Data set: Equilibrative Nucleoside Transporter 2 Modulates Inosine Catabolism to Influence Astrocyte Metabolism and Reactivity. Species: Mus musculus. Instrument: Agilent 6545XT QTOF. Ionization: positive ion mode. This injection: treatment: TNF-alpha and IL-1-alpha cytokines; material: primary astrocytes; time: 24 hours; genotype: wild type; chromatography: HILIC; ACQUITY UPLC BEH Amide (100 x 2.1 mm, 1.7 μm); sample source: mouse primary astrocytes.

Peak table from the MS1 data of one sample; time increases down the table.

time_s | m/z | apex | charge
77 | 94.065 | 7.5e2 | -
77 | 141.091 | 5.5e2 | -
77 | 166.122 | 5.2e2 | -
77 | 168.103 | 5.0e2 | -
77 | 205.134 | 4.9e2 | -
77 | 186.113 | 4.5e2 | -
77 | 144.102 | 3.6e2 | -
77 | 209.155 | 3.3e2 | -
77 | 256.175 | 1.3e3 | -
77 | 423.275 | 1.3e3 | -
77 | 277.104 | 1.2e3 | -
77 | 87.045 | 1.1e3 | -
77 | 415.253 | 1.1e3 | -
77 | 249.135 | 9.8e2 | -
77 | 197.074 | 9.6e2 | -
77 | 445.287 | 8.9e2 | -
77 | 96.045 | 8.8e2 | -
77 | 169.133 | 8.4e2 | -
77 | 309.157 | 7.7e2 | -
77 | 112.076 | 7.2e2 | -
77 | 489.313 | 6.7e2 | -
77 | 379.248 | 6.5e2 | -
77 | 168.123 | 5.8e2 | -
77 | 250.988 | 5.3e2 | -
77 | 153.102 | 5.3e2 | -
77 | 100.952 | 5.1e2 | -
77 | 98.006 | 5.1e2 | -
77 | 159.989 | 3.4e2 | -
77 | 234.186 | 2.9e2 | -
78 | 349.182 | 1.4e3 | -
78 | 82.029 | 1.3e3 | -
78 | 140.071 | 1.2e3 | -
78 | 283.949 | 1.0e3 | -
78 | 343.295 | 9.7e2 | -
78 | 281.004 | 9.1e2 | -
78 | 114.056 | 9.1e2 | -
78 | 168.065 | 8.9e2 | -
78 | 321.130 | 8.7e2 | -
78 | 171.988 | 8.6e2 | -
78 | 370.011 | 8.6e2 | -
78 | 329.127 | 8.3e2 | -
78 | 226.928 | 8.2e2 | -
78 | 297.137 | 7.5e2 | -
78 | 467.300 | 7.0e2 | -
78 | 100.113 | 5.5e2 | -
78 | 483.024 | 5.2e2 | -
78 | 463.039 | 3.4e2 | -
78 | 145.032 | 8.8e2 | -
78 | 444.117 | 7.8e2 | -
78 | 75.027 | 7.6e2 | -
78 | 182.190 | 5.8e2 | -
78 | 118.062 | 5.1e2 | -
78 | 281.933 | 5.1e2 | -
79 | 592.371 | 1.0e3 | 2
79 | 614.384 | 1.0e3 | 2
79 | 658.411 | 9.8e2 | 2
79 | 570.359 | 8.1e2 | 2
79 | 548.345 | 8.1e2 | -
79 | 702.435 | 7.7e2 | -
79 | 453.343 | 7.0e2 | -
79 | 724.449 | 5.2e2 | -
79 | 98.060 | 5.2e2 | -
79 | 746.462 | 4.4e2 | -
79 | 636.397 | 1.1e3 | 2
79 | 680.423 | 8.3e2 | 2
79 | 285.098 | 7.0e2 | -
79 | 290.931 | 4.7e2 | -
79 | 199.054 | 4.1e2 | -
80 | 160.901 | 7.1e2 | -
80 | 267.146 | 6.7e2 | -
80 | 184.144 | 4.5e2 | -
80 | 165.102 | 3.2e2 | -
80 | 282.191 | 1.3e3 | -
80 | 222.113 | 5.6e2 | -
80 | 251.126 | 5.0e2 | -
81 | 100.040 | 1.4e3 | -
81 | 146.081 | 5.6e2 | -
81 | 316.284 | 3.6e2 | -
81 | 313.186 | 4.2e2 | -
82 | 105.954 | 3.8e2 | -
82 | 152.107 | 3.7e2 | -
83 | 244.190 | 1.2e3 | -
83 | 198.186 | 1.1e3 | -
83 | 143.118 | 8.1e2 | -
83 | 227.165 | 8.0e2 | -
83 | 269.159 | 5.8e2 | -
83 | 291.142 | 3.1e2 | -
83 | 121.040 | 3.0e2 | -
83 | 126.055 | 2.8e2 | -
83 | 206.102 | 7.4e2 | -
83 | 213.103 | 7.2e2 | -
83 | 318.939 | 4.2e2 | -
83 | 141.091 | 4.2e2 | -
83 | 118.122 | 3.5e2 | -
83 | 136.039 | 3.4e2 | -
83 | 146.925 | 2.6e2 | -
84 | 225.133 | 8.7e2 | -
84 | 208.170 | 6.2e2 | -
84 | 209.155 | 3.8e2 | -
84 | 122.081 | 1.3e3 | -
84 | 101.060 | 6.8e2 | -
84 | 182.112 | 5.9e2 | -
84 | 153.091 | 5.4e2 | -
84 | 144.065 | 5.2e2 | -
85 | 276.977 | 8.1e2 | -
85 | 247.114 | 4.0e2 | -
85 | 82.998 | 3.8e2 | -
85 | 195.100 | 3.8e2 | -
85 | 171.101 | 2.7e2 | -
86 | 203.089 | 3.1e2 | -
86 | 74.060 | 1.3e3 | -
86 | 109.065 | 6.0e2 | -
86 | 96.045 | 4.2e2 | -
86 | 211.119 | 4.0e2 | -
86 | 271.074 | 3.8e2 | -
86 | 288.217 | 3.2e2 | -
87 | 156.111 | 3.1e2 | -
88 | 212.165 | 6.7e2 | -
88 | 308.139 | 5.2e2 | -
88 | 155.108 | 4.4e2 | -
89 | 368.016 | 1.1e3 | -
89 | 128.070 | 9.0e2 | -
89 | 125.096 | 3.9e2 | -
89 | 404.087 | 3.7e2 | -
89 | 252.158 | 3.5e2 | -
89 | 141.066 | 2.9e2 | -
89 | 279.080 | 2.6e2 | -
89 | 183.102 | 6.0e2 | -
89 | 169.098 | 5.9e2 | -
89 | 336.974 | 4.2e2 | -
89 | 83.050 | 3.8e2 | -
89 | 116.071 | 3.2e2 | -
89 | 239.127 | 2.8e2 | -
90 | 88.076 | 4.3e2 | -
90 | 85.028 | 3.7e2 | -
91 | 283.950 | 1.1e3 | -
91 | 241.031 | 7.2e2 | -
91 | 111.044 | 6.1e2 | -
91 | 134.082 | 1.2e3 | -
91 | 151.113 | 4.5e2 | -
91 | 102.091 | 3.2e2 | -
91 | 209.989 | 2.6e2 | -
92 | 300.968 | 9.9e2 | -
92 | 263.013 | 7.1e2 | -
92 | 467.246 | 4.9e2 | -
92 | 306.977 | 4.4e2 | -
92 | 118.122 | 3.5e2 | -
92 | 247.020 | 3.4e2 | -
92 | 150.112 | 1.4e3 | -
92 | 85.910 | 4.5e2 | -
92 | 327.179 | 4.3e2 | -
92 | 449.358 | 3.9e2 | -
92 | 170.082 | 2.8e2 | -
93 | 215.978 | 3.5e2 | -
93 | 227.128 | 3.2e2 | -
93 | 55.054 | 4.3e2 | -
93 | 120.056 | 4.0e2 | -
93 | 413.265 | 3.4e2 | -
94 | 208.100 | 4.4e2 | -
94 | 447.344 | 4.3e2 | -
94 | 98.060 | 3.9e2 | -
94 | 99.055 | 3.6e2 | -
94 | 421.328 | 6.7e2 | -
94 | 154.086 | 2.8e2 | -
95 | 213.032 | 1.3e3 | -
95 | 239.127 | 3.6e2 | -
95 | 149.082 | 4.1e2 | -
96 | 168.065 | 8.9e2 | -
96 | 193.121 | 3.1e2 | -
96 | 84.045 | 1.1e3 | -
96 | 80.050 | 7.1e2 | -
96 | 199.192 | 4.0e2 | -
97 | 225.206 | 2.6e2 | -
97 | 82.065 | 1.4e3 | -
98 | 198.149 | 5.2e2 | -
98 | 130.086 | 7.5e2 | -
99 | 144.085 | 6.8e2 | -
99 | 235.021 | 5.9e2 | -
99 | 83.050 | 2.9e2 | -
100 | 202.106 | 3.9e2 | -
100 | 165.091 | 2.6e2 | -
100 | 82.998 | 3.3e2 | -
101 | 167.107 | 1.0e3 | -
101 | 200.037 | 7.1e2 | -
101 | 241.003 | 4.9e2 | -
101 | 560.415 | 3.7e2 | -
101 | 112.095 | 4.6e2 | -
101 | 184.180 | 4.1e2 | -
101 | 526.338 | 3.0e2 | -
102 | 94.040 | 1.4e3 | -
102 | 153.074 | 1.0e3 | -
102 | 124.076 | 7.5e2 | -
102 | 181.124 | 4.1e2 | -
102 | 152.108 | 3.4e2 | -
102 | 178.134 | 9.6e2 | -
102 | 96.045 | 3.4e2 | -
102 | 157.086 | 3.1e2 | -
103 | 260.186 | 1.2e3 | -
103 | 251.982 | 5.5e2 | -
103 | 250.891 | 4.5e2 | -
103 | 265.003 | 3.7e2 | -
103 | 142.141 | 3.2e2 | -
103 | 244.932 | 2.9e2 | -
104 | 77.038 | 1.0e3 | -
104 | 134.060 | 3.2e2 | -
104 | 143.154 | 3.0e2 | -
104 | 140.126 | 3.4e2 | -
105 | 234.917 | 4.5e2 | -
105 | 123.117 | 3.8e2 | -
106 | 117.110 | 8.8e2 | -
106 | 197.104 | 5.6e2 | -
106 | 196.083 | 4.9e2 | -
106 | 105.954 | 4.9e2 | -
106 | 108.080 | 4.5e2 | -
106 | 88.076 | 3.7e2 | -
106 | 506.064 | 3.1e2 | -
106 | 90.110 | 3.1e2 | -
106 | 111.055 | 6.3e2 | -
106 | 132.102 | 3.9e2 | -
106 | 100.083 | 3.8e2 | -
106 | 146.926 | 2.7e2 | -
107 | 101.108 | 3.2e2 | -
107 | 103.955 | 1.2e3 | -
107 | 317.200 | 4.3e2 | -
107 | 327.179 | 2.9e2 | -
107 | 168.103 | 2.7e2 | -
108 | 223.977 | 9.7e2 | -
108 | 144.011 | 5.2e2 | -
108 | 239.127 | 3.1e2 | -
109 | 85.084 | 1.0e3 | -
109 | 124.076 | 7.5e2 | -
109 | 102.091 | 3.7e2 | -
109 | 170.118 | 2.8e2 | -
109 | 96.081 | 7.9e2 | -
109 | 110.096 | 7.8e2 | -
109 | 370.106 | 7.5e2 | -
109 | 247.074 | 4.8e2 | -
109 | 339.140 | 3.8e2 | -
109 | 82.998 | 3.4e2 | -
109 | 248.064 | 3.3e2 | -
110 | 104.071 | 1.2e3 | -
110 | 70.065 | 5.7e2 | -
110 | 172.181 | 3.2e2 | -
110 | 199.192 | 3.0e2 | -
110 | 198.196 | 8.1e2 | -
110 | 83.085 | 7.4e2 | -
110 | 124.025 | 5.1e2 | -
110 | 151.114 | 3.7e2 | -
110 | 185.127 | 2.8e2 | -
110 | 253.180 | 2.5e2 | -
111 | 196.143 | 5.4e2 | -
111 | 157.134 | 5.1e2 | -
111 | 175.001 | 4.2e2 | -
111 | 169.133 | 3.8e2 | -
111 | 111.044 | 3.3e2 | -
111 | 376.183 | 9.9e2 | -
111 | 112.076 | 6.0e2 | -
111 | 93.044 | 5.2e2 | -
111 | 447.343 | 3.1e2 | -
112 | 182.031 | 1.1e3 | -
112 | 100.113 | 9.6e2 | -
112 | 290.123 | 4.6e2 | -
112 | 267.973 | 3.5e2 | -
112 | 75.055 | 3.2e2 | -
112 | 272.185 | 9.1e2 | -
112 | 118.122 | 5.1e2 | -
112 | 85.051 | 4.5e2 | -
113 | 330.057 | 7.6e2 | -
113 | 213.068 | 7.5e2 | -
113 | 96.922 | 6.7e2 | -
113 | 253.061 | 5.3e2 | -
113 | 299.015 | 5.2e2 | -
113 | 125.096 | 5.0e2 | -
113 | 189.073 | 4.7e2 | -
113 | 226.106 | 3.2e2 | -
113 | 80.948 | 1.1e3 | -
113 | 185.165 | 7.9e2 | -
113 | 120.020 | 4.7e2 | -
113 | 100.076 | 4.6e2 | -
113 | 240.101 | 4.3e2 | -
113 | 166.086 | 4.0e2 | -
113 | 99.055 | 3.8e2 | -
113 | 82.946 | 3.7e2 | -
113 | 337.142 | 3.6e2 | -
113 | 83.050 | 3.2e2 | -
113 | 255.196 | 3.1e2 | -
113 | 96.045 | 2.8e2 | -
114 | 118.066 | 1.3e3 | -
114 | 141.011 | 1.3e3 | -
114 | 399.347 | 1.2e3 | 1
114 | 181.999 | 1.0e3 | -
114 | 91.054 | 9.9e2 | -
114 | 112.895 | 9.3e2 | -
114 | 183.996 | 8.4e2 | -
114 | 391.284 | 8.4e2 | -
114 | 183.021 | 7.7e2 | -
114 | 165.010 | 7.6e2 | -
114 | 425.362 | 7.6e2 | -
114 | 244.011 | 7.5e2 | -
114 | 225.035 | 7.4e2 | -
114 | 129.102 | 7.0e2 | -
114 | 155.070 | 5.7e2 | -
114 | 159.059 | 5.7e2 | -
114 | 343.005 | 4.9e2 | -
114 | 155.107 | 3.5e2 | -
114 | 182.081 | 3.4e2 | -
114 | 345.002 | 3.0e2 | -
114 | 239.127 | 3.0e2 | -
114 | 444.056 | 1.1e3 | -
114 | 391.053 | 1.1e3 | -
114 | 711.069 | 9.7e2 | -
114 | 715.062 | 8.3e2 | -
114 | 497.059 | 7.0e2 | -
114 | 709.071 | 5.1e2 | -
114 | 442.058 | 4.6e2 | -
115 | 446.053 | 1.3e3 | -
115 | 713.065 | 1.1e3 | -
115 | 499.055 | 9.4e2 | -
115 | 448.050 | 7.6e2 | -
115 | 501.053 | 6.1e2 | -
115 | 717.058 | 5.7e2 | -
115 | 389.056 | 3.9e2 | -
115 | 503.049 | 3.0e2 | -
115 | 393.050 | 8.7e2 | -
115 | 395.047 | 4.8e2 | -
115 | 450.047 | 3.6e2 | -
116 | 554.055 | 4.4e2 | -
116 | 1190.091 | 3.5e2 | -
117 | 1198.079 | 3.9e2 | -
118 | 552.058 | 4.4e2 | -
119 | 1196.082 | 6.2e2 | -
119 | 73.034 | 4.0e2 | -
120 | 90.061 | 1.1e3 | -
122 | 1192.088 | 5.8e2 | -
123 | 553.057 | 3.4e2 | -
123 | 143.063 | 1.2e3 | -
123 | 71.037 | 1.1e3 | -
123 | 554.056 | 2.9e2 | -
124 | 1194.085 | 6.6e2 | -
124 | 126.037 | 6.3e2 | -
124 | 124.041 | 1.1e3 | -
124 | 289.040 | 7.4e2 | -
124 | 194.070 | 7.1e2 | -
125 | 234.041 | 7.8e2 | -
125 | 342.044 | 8.6e2 | -
125 | 196.067 | 7.7e2 | -
125 | 249.070 | 4.5e2 | -
125 | 200.046 | 3.8e2 | -
126 | 107.087 | 1.1e3 | -
126 | 154.042 | 3.6e2 | -
126 | 199.970 | 5.0e2 | -
126 | 197.002 | 3.2e2 | -
127 | 83.911 | 1.3e3 | -
127 | 110.045 | 1.1e3 | -
127 | 343.005 | 1.1e3 | -
127 | 290.002 | 9.0e2 | -
127 | 291.998 | 7.1e2 | -
127 | 345.002 | 7.0e2 | -
127 | 85.910 | 6.1e2 | -
127 | 288.005 | 6.0e2 | -
127 | 236.999 | 5.3e2 | -
127 | 341.008 | 5.2e2 | -
127 | 93.019 | 4.8e2 | -
127 | 285.101 | 4.4e2 | -
127 | 82.914 | 3.5e2 | -
127 | 81.913 | 3.2e2 | -
127 | 233.004 | 1.3e3 | -
127 | 188.951 | 7.1e2 | -
127 | 202.927 | 5.9e2 | -
127 | 235.002 | 5.8e2 | -
127 | 197.973 | 5.7e2 | -
127 | 78.985 | 5.6e2 | -
127 | 185.993 | 5.6e2 | -
127 | 346.999 | 4.4e2 | -
127 | 110.035 | 3.6e2 | -
127 | 119.035 | 3.6e2 | -
127 | 376.257 | 3.1e2 | -
127 | 193.122 | 3.0e2 | -
127 | 360.976 | 2.9e2 | -
128 | 314.092 | 1.1e3 | -
128 | 81.070 | 1.1e3 | -
128 | 399.346 | 1.1e3 | 1
128 | 427.377 | 9.0e2 | -
128 | 186.954 | 7.7e2 | -
128 | 141.092 | 3.6e2 | -
128 | 111.080 | 6.7e2 | -
128 | 313.096 | 4.4e2 | -
128 | 102.091 | 4.1e2 | -
128 | 204.925 | 4.0e2 | -
128 | 199.983 | 3.7e2 | -
128 | 106.066 | 3.7e2 | -
128 | 151.113 | 3.7e2 | -
128 | 349.957 | 3.5e2 | -
128 | 226.179 | 3.1e2 | -
128 | 115.001 | 2.8e2 | -
129 | 112.895 | 7.7e2 | -
129 | 83.085 | 5.7e2 | -
129 | 183.102 | 4.5e2 | -
129 | 347.961 | 4.2e2 | -
129 | 80.948 | 1.1e3 | -
